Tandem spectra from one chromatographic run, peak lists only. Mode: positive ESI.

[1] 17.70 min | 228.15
77.037  5%
91.052  10%
93.069  6%
105.068  11%
115.053  6%
116.049  9%
117.067  5%
119.084  9%
121.064  5%
128.059  6%
129.067  8%
131.082  6%
133.099  5%
141.069  5%
142.075  5%
143.084  6%
144.042  11%
145.096  5%
145.099  5%
157.097  5%
222.089  100%
223.094  10%

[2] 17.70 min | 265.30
105.069  100%
119.081  66%
119.084  79%
121.062  47%
129.067  54%
131.082  58%
143.084  63%
145.099  51%
147.078  53%
155.082  52%
157.099  72%
159.076  49%
159.113  52%
169.097  58%
171.074  45%
171.111  49%
171.115  42%
173.095  46%
187.110  51%
199.110  43%
213.130  47%
259.125  47%

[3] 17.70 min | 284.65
105.068  100%
107.085  41%
119.082  71%
121.099  43%
131.082  52%
132.062  59%
132.065  48%
133.099  49%
135.078  49%
143.082  59%
143.085  50%
145.097  58%
145.101  58%
147.078  40%
149.095  42%
157.099  54%
159.113  49%
160.055  48%
160.059  43%
161.092  48%
171.113  46%
199.112  40%

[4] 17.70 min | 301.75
93.067  59%
105.068  85%
119.082  100%
121.071  90%
131.086  58%
135.076  63%
135.079  58%
143.080  75%
143.082  75%
143.085  83%
145.101  58%
147.078  75%
155.082  61%
157.099  66%
169.099  76%
171.113  63%
173.093  58%
195.087  65%
201.100  91%
205.168  76%
294.236  63%
294.241  82%

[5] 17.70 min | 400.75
81.066  45%
119.081  47%
119.087  49%
133.096  45%
133.099  54%
135.076  50%
161.092  50%
173.093  49%
175.077  46%
211.074  100%
218.125  73%
253.075  50%
253.082  50%
375.132  61%
375.183  45%
381.165  49%
387.169  48%
387.175  51%
391.165  50%
391.210  47%
395.194  48%
398.169  48%

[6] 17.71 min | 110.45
51.023  13%
53.038  6%
55.053  11%
55.933  84%
56.941  17%
57.934  24%
58.064  100%
59.072  30%
59.930  8%
62.928  15%
65.038  14%
67.053  8%
70.064  6%
71.929  7%
72.936  41%
77.037  26%
79.053  12%
80.971  8%
81.936  82%
91.052  17%
91.055  13%
105.069  8%

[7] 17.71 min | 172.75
55.053  6%
67.053  19%
69.069  2%
72.043  3%
77.037  4%
79.054  2%
91.054  6%
93.069  5%
95.084  28%
96.088  2%
98.981  5%
98.984  6%
105.068  5%
107.049  2%
109.099  2%
115.053  4%
119.084  3%
128.059  3%
129.068  3%
136.021  2%
154.122  100%
155.124  9%

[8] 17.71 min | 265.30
55.053  70%
105.069  98%
119.082  81%
119.085  85%
128.059  69%
129.068  72%
131.081  67%
131.084  83%
133.099  81%
143.084  100%
145.099  93%
155.082  73%
157.096  86%
157.101  89%
159.078  88%
159.113  66%
161.094  75%
171.115  100%
173.097  68%
183.114  69%
213.126  68%
259.121  71%

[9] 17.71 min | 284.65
105.067  78%
105.069  82%
107.084  74%
119.084  76%
121.064  80%
131.083  66%
132.062  66%
132.065  67%
133.099  79%
135.081  65%
143.080  73%
143.085  84%
145.098  88%
145.101  69%
155.084  59%
157.099  100%
159.117  69%
160.059  91%
171.078  71%
171.113  60%
173.095  70%
266.999  73%

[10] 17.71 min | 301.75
84.081  95%
105.068  93%
107.082  68%
119.082  89%
121.062  62%
121.072  98%
121.075  100%
121.078  79%
131.084  77%
133.099  84%
143.082  80%
143.085  69%
145.099  63%
157.096  69%
161.094  64%
171.115  63%
173.091  65%
173.095  71%
181.100  63%
195.090  81%
201.102  73%
205.168  85%

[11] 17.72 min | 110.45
51.022  12%
53.038  8%
55.053  11%
55.933  89%
56.941  16%
57.934  24%
58.064  100%
59.073  28%
59.929  10%
59.931  10%
62.928  18%
65.037  13%
67.053  9%
71.927  7%
72.937  38%
77.037  26%
79.051  11%
80.048  10%
81.936  75%
91.054  19%
105.067  7%
105.069  9%

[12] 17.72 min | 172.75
55.053  7%
60.044  3%
67.053  25%
72.043  3%
77.037  6%
79.053  4%
91.052  8%
91.055  6%
93.069  6%
95.084  47%
98.982  3%
98.985  3%
105.068  5%
109.101  3%
112.111  2%
115.053  4%
119.084  4%
128.061  3%
129.067  3%
154.016  3%
154.122  100%
155.124  10%

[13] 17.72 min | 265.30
91.052  74%
105.068  97%
109.063  57%
117.069  60%
119.082  98%
129.067  83%
131.083  74%
143.084  100%
145.098  62%
145.101  81%
155.082  69%
157.097  71%
159.113  59%
161.094  57%
169.097  60%
171.115  64%
183.118  59%
185.091  56%
215.115  57%
259.121  68%
259.125  58%
259.132  58%

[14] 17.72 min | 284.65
95.084  59%
105.067  94%
109.063  65%
119.081  63%
119.084  65%
123.077  81%
129.068  61%
131.083  81%
132.063  87%
133.098  63%
135.078  65%
143.082  81%
145.098  66%
145.101  60%
157.096  67%
157.099  100%
159.113  65%
160.059  90%
161.092  59%
171.115  60%
173.093  67%
183.114  59%

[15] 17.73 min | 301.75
81.069  76%
84.079  81%
105.067  49%
105.071  65%
107.084  58%
119.085  62%
121.073  100%
121.078  48%
123.079  55%
131.086  47%
134.058  72%
135.075  57%
143.084  50%
145.099  64%
157.101  63%
161.094  57%
185.095  47%
195.092  48%
201.098  57%
201.102  70%
205.164  54%
205.170  58%

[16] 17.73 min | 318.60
105.068  96%
107.085  64%
119.082  100%
121.062  53%
131.083  77%
133.099  85%
143.085  75%
145.098  74%
145.103  56%
147.044  62%
147.078  67%
157.099  89%
159.074  66%
159.112  55%
173.095  59%
173.099  54%
183.120  55%
187.110  55%
195.117  57%
213.126  68%
315.156  58%
315.164  58%

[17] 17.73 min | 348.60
98.095  7%
108.043  69%
109.064  5%
110.059  49%
119.084  5%
121.061  5%
126.089  4%
138.054  100%
139.057  9%
139.060  9%
169.101  4%
170.024  60%
171.029  5%
172.132  31%
185.049  20%
207.089  4%
213.126  5%
321.088  9%
321.093  8%
329.171  5%
329.186  5%
345.178  5%

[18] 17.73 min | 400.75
109.061  41%
119.084  41%
119.087  44%
123.080  51%
133.098  40%
135.078  42%
137.059  48%
161.092  43%
175.075  43%
211.074  100%
211.078  74%
218.126  64%
218.132  51%
373.160  40%
375.181  51%
377.166  40%
377.174  42%
387.180  41%
387.189  45%
389.158  42%
389.180  42%
391.185  41%

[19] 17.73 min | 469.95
429.138  11%
435.209  11%
439.142  11%
439.198  14%
440.216  11%
441.192  10%
443.173  13%
445.211  14%
447.198  14%
449.184  13%
450.208  11%
451.212  13%
453.147  11%
455.217  12%
457.190  11%
457.223  10%
459.207  11%
461.225  11%
463.220  12%
463.286  100%
464.287  23%
467.195  11%

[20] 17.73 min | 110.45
51.022  12%
53.037  7%
55.052  7%
55.934  83%
56.940  15%
56.942  16%
57.934  24%
58.064  100%
59.072  31%
59.929  11%
62.928  14%
65.038  14%
67.053  10%
70.063  6%
72.935  34%
72.937  32%
77.037  28%
79.053  12%
81.936  70%
91.052  21%
93.057  8%
105.068  7%

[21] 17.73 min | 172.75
55.053  12%
67.054  48%
72.044  6%
77.037  9%
79.051  5%
79.054  6%
90.032  5%
91.054  18%
93.066  9%
93.069  13%
95.084  68%
98.996  9%
105.069  10%
115.053  10%
117.067  5%
119.084  8%
128.059  7%
129.067  5%
154.016  13%
154.122  100%
155.124  15%
156.012  5%

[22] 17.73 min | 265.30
105.068  80%
117.069  58%
119.084  69%
121.062  59%
131.083  72%
131.087  56%
133.099  60%
143.084  100%
145.098  84%
147.079  75%
155.080  54%
157.096  67%
157.101  69%
159.076  55%
159.115  51%
161.092  58%
169.097  56%
169.103  62%
171.117  52%
173.093  63%
185.095  68%
259.121  52%

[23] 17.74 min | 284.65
105.068  100%
107.082  81%
109.063  73%
119.082  82%
131.083  74%
132.062  80%
132.065  66%
133.099  92%
135.079  80%
143.084  80%
145.101  99%
147.078  73%
157.099  88%
159.112  63%
159.115  60%
159.119  63%
160.059  83%
161.092  64%
169.095  64%
171.113  62%
173.093  65%
266.999  72%

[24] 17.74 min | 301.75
84.078  85%
84.079  85%
105.068  100%
119.082  65%
119.085  63%
121.071  91%
121.075  93%
131.086  79%
134.058  64%
145.098  68%
145.101  76%
157.099  94%
157.103  67%
159.078  84%
169.099  65%
185.093  86%
195.091  71%
201.104  83%
205.170  90%
207.115  65%
241.119  70%
257.116  63%

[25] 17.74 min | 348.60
98.093  6%
98.096  5%
105.067  5%
108.043  72%
109.046  4%
110.059  54%
119.085  4%
121.062  5%
131.083  4%
135.078  5%
138.054  100%
139.060  7%
145.099  5%
170.024  65%
172.132  21%
173.132  5%
185.051  25%
306.066  5%
321.093  9%
329.176  5%
329.181  5%
329.191  6%

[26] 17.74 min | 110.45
51.022  12%
53.038  11%
55.053  13%
55.934  89%
56.941  20%
57.934  31%
58.064  100%
59.072  36%
59.929  12%
62.928  15%
65.037  17%
67.051  13%
71.927  9%
72.936  46%
77.037  33%
79.054  11%
80.048  9%
81.936  88%
91.051  18%
91.054  22%
93.058  7%
105.071  8%

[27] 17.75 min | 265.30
91.052  55%
105.065  56%
105.068  100%
119.079  53%
119.082  56%
119.087  46%
129.067  48%
131.081  48%
131.086  45%
141.069  46%
143.082  71%
145.098  73%
145.103  67%
147.079  45%
155.082  48%
157.097  61%
157.101  65%
169.099  59%
171.109  44%
171.117  55%
173.091  47%
213.124  49%

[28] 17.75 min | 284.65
105.067  88%
105.069  85%
119.081  87%
119.085  80%
123.077  61%
131.083  95%
132.065  82%
135.079  76%
143.084  86%
145.098  82%
147.078  61%
157.099  100%
159.078  75%
160.055  63%
160.059  74%
167.084  68%
173.095  61%
193.095  61%
203.104  65%
250.967  66%
266.999  70%
282.208  69%

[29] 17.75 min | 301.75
59.048  59%
84.078  87%
84.082  64%
105.067  72%
105.069  76%
119.084  68%
121.071  69%
121.075  88%
123.079  72%
131.083  65%
145.098  83%
157.097  100%
157.101  68%
161.092  66%
161.096  63%
169.097  70%
169.101  61%
195.088  59%
201.100  85%
201.104  62%
205.168  62%
257.125  61%

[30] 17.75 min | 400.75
109.064  64%
119.082  100%
123.079  84%
135.076  70%
137.056  62%
145.098  72%
147.078  62%
159.080  66%
161.092  69%
373.158  74%
375.162  77%
375.230  63%
377.163  64%
377.174  70%
383.147  69%
383.160  64%
383.171  65%
383.207  71%
387.166  69%
387.172  67%
387.178  75%
397.186  75%

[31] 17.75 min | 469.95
265.114  9%
433.196  9%
435.170  11%
435.194  9%
440.222  15%
440.234  9%
443.176  9%
443.211  9%
445.214  9%
445.223  9%
447.189  10%
454.190  9%
455.208  10%
463.250  10%
463.256  10%
463.265  25%
463.280  100%
463.286  98%
463.304  18%
464.272  9%
464.281  17%
464.293  26%

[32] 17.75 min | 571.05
158.114  95%
158.118  100%
515.207  23%
515.232  27%
515.245  22%
517.203  33%
517.210  27%
517.238  24%
519.229  23%
521.189  25%
523.230  28%
529.216  30%
533.222  23%
535.228  25%
537.240  26%
541.230  23%
544.216  23%
546.199  32%
556.243  22%
557.226  24%
560.220  27%
563.194  23%

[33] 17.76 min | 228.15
55.053  49%
79.054  45%
91.052  100%
93.070  56%
105.068  98%
107.084  41%
115.054  51%
117.067  50%
119.084  74%
128.059  52%
128.062  56%
129.067  58%
129.070  59%
131.083  59%
142.075  42%
143.084  67%
145.098  52%
155.084  42%
157.099  46%
166.017  98%
216.016  49%
222.089  88%

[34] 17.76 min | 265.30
105.069  84%
107.084  47%
119.084  100%
129.067  59%
129.070  47%
131.084  55%
133.099  58%
135.078  48%
141.067  49%
143.084  69%
145.096  47%
145.099  69%
145.103  54%
155.082  46%
157.096  66%
157.099  65%
159.112  70%
171.115  68%
173.093  50%
183.114  55%
185.093  51%
199.106  46%

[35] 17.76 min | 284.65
105.068  94%
107.081  56%
119.084  94%
131.084  91%
132.062  59%
132.065  78%
133.101  76%
143.080  69%
143.085  64%
145.099  62%
145.103  56%
147.076  56%
157.097  91%
157.101  100%
159.082  70%
159.113  81%
163.073  58%
171.113  74%
171.117  55%
173.097  65%
250.962  58%
266.995  62%

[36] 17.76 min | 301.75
55.054  92%
84.079  73%
105.068  98%
116.103  83%
119.082  78%
119.085  83%
121.065  94%
121.070  74%
121.075  100%
129.065  76%
131.083  84%
143.080  72%
143.084  94%
145.099  80%
157.096  71%
157.099  83%
159.078  85%
183.116  78%
201.098  82%
201.102  77%
205.168  96%
237.123  84%

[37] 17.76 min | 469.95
107.085  9%
190.094  12%
190.098  10%
265.112  9%
265.119  10%
435.182  10%
439.215  9%
440.225  12%
443.194  9%
445.197  9%
447.178  11%
449.237  9%
453.198  11%
455.205  10%
457.181  11%
463.241  10%
463.286  100%
464.275  14%
464.281  14%
464.293  25%
464.302  13%
464.308  10%

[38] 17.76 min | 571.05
158.114  90%
158.118  100%
512.216  37%
513.242  40%
515.213  41%
515.226  43%
516.246  38%
517.168  44%
517.203  40%
519.239  40%
522.289  38%
523.217  40%
529.204  36%
529.223  38%
535.169  39%
543.244  43%
544.272  37%
545.222  37%
545.242  39%
547.230  38%
548.252  38%
561.247  36%

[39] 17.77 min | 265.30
91.054  59%
93.070  54%
105.069  96%
109.064  54%
117.069  51%
119.084  86%
129.068  70%
131.084  82%
133.099  52%
142.076  66%
143.084  78%
145.099  100%
147.080  58%
157.097  81%
157.103  88%
159.080  55%
169.101  79%
169.105  52%
173.095  60%
189.054  60%
199.108  54%
213.126  67%

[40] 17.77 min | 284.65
105.068  100%
105.071  52%
107.085  52%
109.064  45%
119.082  73%
129.070  48%
131.084  72%
132.063  93%
133.099  54%
135.079  47%
143.084  61%
145.099  79%
147.080  52%
155.082  47%
155.086  52%
157.099  71%
160.060  65%
160.064  45%
169.101  50%
173.097  57%
183.112  52%
195.117  44%

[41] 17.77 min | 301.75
55.052  72%
105.068  80%
107.085  89%
116.105  80%
119.082  68%
119.087  86%
121.061  73%
121.064  87%
121.067  66%
121.073  72%
123.079  67%
133.099  72%
143.084  78%
155.084  85%
157.101  81%
159.082  100%
161.092  72%
171.115  78%
177.091  68%
201.098  77%
205.168  73%
213.126  72%

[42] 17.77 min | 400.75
109.064  76%
123.079  78%
133.099  81%
135.078  100%
145.101  80%
147.080  74%
373.158  77%
373.163  76%
373.171  86%
373.204  73%
375.178  93%
375.184  92%
377.166  73%
377.190  75%
381.187  76%
383.185  73%
385.169  81%
387.169  87%
387.175  75%
387.197  74%
389.161  73%
391.169  73%

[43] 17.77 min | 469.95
190.096  21%
265.117  10%
437.211  11%
439.204  12%
441.154  10%
441.192  10%
445.143  11%
447.207  10%
447.219  11%
449.222  11%
454.208  10%
455.166  10%
457.208  10%
459.195  10%
459.204  10%
460.287  10%
463.253  11%
463.262  17%
463.268  26%
463.286  100%
464.275  11%
464.287  27%

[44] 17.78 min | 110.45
51.022  11%
53.038  6%
55.053  9%
55.933  77%
56.941  12%
57.934  23%
58.064  100%
59.071  25%
59.930  11%
62.928  17%
65.038  15%
67.053  8%
72.936  32%
77.037  27%
79.051  9%
79.054  10%
80.048  8%
81.937  77%
91.054  21%
103.053  6%
105.066  6%
105.069  6%

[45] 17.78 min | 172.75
55.053  5%
63.022  14%
67.054  9%
72.983  15%
74.980  5%
77.037  8%
79.054  6%
90.033  27%
91.043  7%
91.048  8%
91.054  11%
95.084  10%
98.998  52%
100.995  15%
105.068  11%
107.049  5%
115.053  11%
119.084  6%
126.010  10%
128.061  7%
154.016  100%
156.012  26%

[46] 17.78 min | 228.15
55.054  51%
58.064  48%
79.052  58%
91.052  82%
93.069  60%
105.069  99%
107.049  61%
115.054  50%
117.069  47%
119.084  72%
121.062  49%
128.059  47%
129.067  63%
131.084  60%
133.099  48%
143.082  54%
143.085  61%
145.099  55%
145.103  44%
146.060  76%
157.099  55%
179.026  100%

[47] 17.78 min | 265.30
105.068  89%
107.083  61%
117.069  56%
119.082  100%
119.085  76%
128.059  59%
129.068  52%
131.082  69%
142.076  67%
143.084  82%
145.099  63%
147.079  61%
147.115  54%
157.099  76%
159.078  63%
159.113  53%
161.092  58%
169.097  51%
171.115  65%
175.110  56%
189.052  52%
213.124  54%

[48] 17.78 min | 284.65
93.067  55%
105.068  67%
105.071  55%
107.085  50%
119.082  100%
129.067  58%
131.086  57%
132.066  69%
135.079  56%
143.084  82%
145.097  74%
145.101  56%
149.094  58%
157.097  52%
157.101  65%
160.057  61%
161.094  51%
175.108  52%
185.093  51%
187.110  49%
199.110  57%
217.119  49%

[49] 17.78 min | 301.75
55.054  71%
105.068  84%
109.064  59%
116.106  61%
119.082  68%
119.085  75%
121.062  100%
121.065  74%
131.086  92%
143.082  69%
143.085  61%
145.096  67%
145.101  87%
155.082  58%
157.103  63%
159.080  65%
161.092  71%
161.096  64%
169.099  83%
173.093  56%
199.112  57%
201.102  57%

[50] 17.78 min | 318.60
105.069  100%
109.064  61%
119.084  70%
121.065  62%
131.082  85%
133.099  63%
133.103  58%
135.078  53%
145.099  85%
148.072  86%
148.075  59%
149.095  81%
157.099  78%
159.117  55%
161.092  53%
169.101  54%
173.095  56%
177.089  55%
183.116  57%
199.110  57%
211.108  54%
315.161  53%

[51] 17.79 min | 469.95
190.096  46%
265.117  14%
265.121  13%
439.177  12%
439.183  13%
441.162  15%
443.184  14%
443.205  13%
445.193  17%
455.199  15%
457.217  12%
460.281  13%
460.287  14%
460.293  15%
461.188  13%
463.249  20%
463.268  36%
463.286  100%
463.292  82%
463.307  16%
464.286  24%
464.302  24%

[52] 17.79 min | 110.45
51.022  14%
53.037  6%
55.053  9%
55.934  86%
56.941  17%
57.935  19%
58.064  100%
59.072  28%
59.930  10%
62.929  16%
65.037  15%
67.053  7%
71.929  5%
72.936  28%
77.037  28%
79.052  11%
80.049  5%
81.937  69%
91.052  24%
103.053  7%
103.056  5%
105.068  9%

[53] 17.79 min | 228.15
55.052  48%
58.064  75%
79.054  47%
91.052  67%
93.067  51%
93.070  52%
105.068  94%
107.047  60%
107.050  47%
115.051  58%
117.070  44%
119.084  88%
128.057  42%
128.061  54%
129.067  58%
129.070  54%
131.082  59%
145.101  45%
146.058  95%
157.097  43%
179.026  100%
179.029  74%

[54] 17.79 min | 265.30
93.067  52%
105.066  100%
105.069  97%
107.082  55%
107.085  66%
119.082  75%
129.068  73%
131.050  55%
131.084  76%
135.078  59%
143.084  97%
145.101  88%
155.082  74%
157.096  61%
157.099  63%
159.115  52%
169.101  55%
171.113  57%
173.093  83%
183.114  60%
185.095  53%
199.112  52%

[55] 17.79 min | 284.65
105.066  100%
107.082  64%
117.069  56%
119.085  97%
123.079  56%
131.084  94%
132.063  91%
132.066  61%
133.099  68%
143.080  68%
143.085  65%
145.097  84%
145.101  76%
157.096  69%
157.099  78%
159.078  73%
159.081  57%
160.059  70%
161.058  58%
169.097  60%
197.128  60%
223.147  59%

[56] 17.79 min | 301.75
79.054  72%
105.065  64%
105.068  100%
107.082  67%
119.085  89%
121.062  75%
121.068  79%
121.074  65%
131.086  66%
133.101  74%
143.084  70%
145.101  85%
147.076  65%
147.079  71%
157.099  65%
159.080  75%
161.094  79%
169.099  68%
171.111  62%
181.098  63%
183.119  64%
211.114  58%

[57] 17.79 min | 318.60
105.066  56%
105.071  55%
107.083  51%
119.082  100%
119.085  54%
121.064  57%
131.082  58%
135.079  52%
143.082  68%
145.099  56%
147.078  61%
147.113  48%
157.101  62%
163.110  49%
169.099  66%
173.093  57%
175.073  52%
185.095  50%
225.122  51%
225.127  51%
315.154  69%
315.164  53%

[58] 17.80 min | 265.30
91.051  62%
105.068  93%
119.084  100%
129.067  69%
131.082  66%
135.079  65%
143.082  94%
145.096  58%
145.101  84%
147.079  53%
155.084  59%
157.094  52%
157.097  82%
157.101  86%
159.076  69%
159.115  66%
161.096  57%
169.097  51%
171.115  53%
173.093  57%
185.097  59%
199.112  61%

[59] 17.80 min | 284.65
93.067  57%
105.066  97%
105.069  73%
107.083  62%
109.063  67%
117.069  54%
119.082  68%
129.068  54%
131.082  76%
132.063  65%
135.078  66%
145.099  88%
157.099  100%
157.103  64%
159.078  69%
159.081  55%
159.115  54%
160.057  64%
169.101  54%
173.098  54%
183.112  56%
187.110  54%

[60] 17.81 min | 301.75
55.053  70%
105.066  86%
105.069  66%
119.081  69%
119.085  76%
121.062  64%
121.099  57%
133.099  70%
143.079  56%
143.084  68%
145.099  82%
147.079  67%
157.097  69%
157.101  86%
159.078  100%
161.094  56%
169.097  61%
169.101  65%
173.095  66%
183.114  69%
195.117  61%
299.164  62%

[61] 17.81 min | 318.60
105.068  64%
105.072  60%
107.086  72%
109.063  61%
119.084  87%
121.064  56%
133.099  63%
135.081  66%
139.073  59%
143.084  56%
145.099  82%
147.076  70%
149.059  58%
157.101  66%
171.115  61%
173.095  73%
185.093  60%
195.080  58%
210.033  65%
210.037  100%
213.124  59%
315.154  80%

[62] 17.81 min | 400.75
107.082  70%
109.064  100%
119.082  95%
121.064  84%
135.078  83%
145.101  73%
159.115  68%
161.094  92%
175.110  84%
189.126  68%
225.127  75%
375.175  70%
375.181  71%
377.160  86%
377.171  86%
385.161  72%
385.166  69%
385.169  69%
387.141  67%
389.160  69%
391.179  71%
399.183  70%

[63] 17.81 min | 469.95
131.118  19%
141.089  15%
190.094  100%
190.098  92%
191.100  21%
191.104  16%
439.200  16%
439.206  15%
444.308  32%
444.314  28%
447.186  16%
460.272  19%
460.293  61%
460.299  30%
463.259  19%
463.277  61%
463.283  98%
463.289  85%
464.283  18%
464.290  24%
464.296  19%
465.194  15%

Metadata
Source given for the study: Water
Method: in-house method, reversed-phase LC-HRMS
Material: river water passive sampler extract
Keywords: Network
